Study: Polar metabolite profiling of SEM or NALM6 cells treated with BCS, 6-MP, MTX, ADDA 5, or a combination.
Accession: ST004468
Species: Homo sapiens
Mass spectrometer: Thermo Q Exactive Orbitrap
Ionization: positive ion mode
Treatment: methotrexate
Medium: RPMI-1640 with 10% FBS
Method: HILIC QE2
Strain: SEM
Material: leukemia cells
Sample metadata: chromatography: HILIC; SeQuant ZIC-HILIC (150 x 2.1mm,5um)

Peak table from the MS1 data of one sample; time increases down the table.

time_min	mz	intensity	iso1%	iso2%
1.50	185.140	2.1e5	-	-
1.50	163.062	1.9e5	-	-
1.50	88.051	1.6e5	-	-
1.50	141.102	1.5e5	-	-
1.50	102.128	1.3e5	-	-
1.52	98.068	4.7e5	-	-
1.52	85.073	2.5e5	-	-
1.52	111.075	1.8e5	-	-
1.52	83.024	1.4e5	-	-
1.52	127.061	1.4e5	-	-
1.55	99.068	6.3e5	-	-
1.55	139.988	2.6e5	-	-
1.55	104.071	2.2e5	-	-
1.55	178.159	1.8e5	-	-
1.55	182.190	1.7e5	-	-
1.55	461.358	1.6e5	-	-
1.55	172.133	1.6e5	-	-
1.55	227.183	1.5e5	-	-
1.55	229.199	1.3e5	-	-
1.57	207.018	3.6e5	-	-
1.60	193.002	2.1e5	-	-
1.62	120.066	5.3e5	-	-
1.62	150.128	2.3e5	-	-
1.67	119.082	1.3e6	-	-
1.67	178.123	1.0e6	-	-
1.67	86.084	6.2e5	-	-
1.67	253.104	4.3e5	-	-
1.67	143.101	2.8e5	-	-
1.67	285.094	2.7e5	-	-
1.67	162.066	1.5e5	-	-
1.67	209.013	1.5e5	-	-
1.67	252.109	1.5e5	-	-
1.67	193.159	1.4e5	-	-
1.70	100.087	1.2e6	-	-
1.70	235.130	4.1e5	-	-
1.70	98.075	4.1e5	-	-
1.70	124.123	3.0e5	-	-
1.70	141.114	2.8e5	-	-
1.70	158.129	2.2e5	-	-
1.70	154.081	2.1e5	-	-
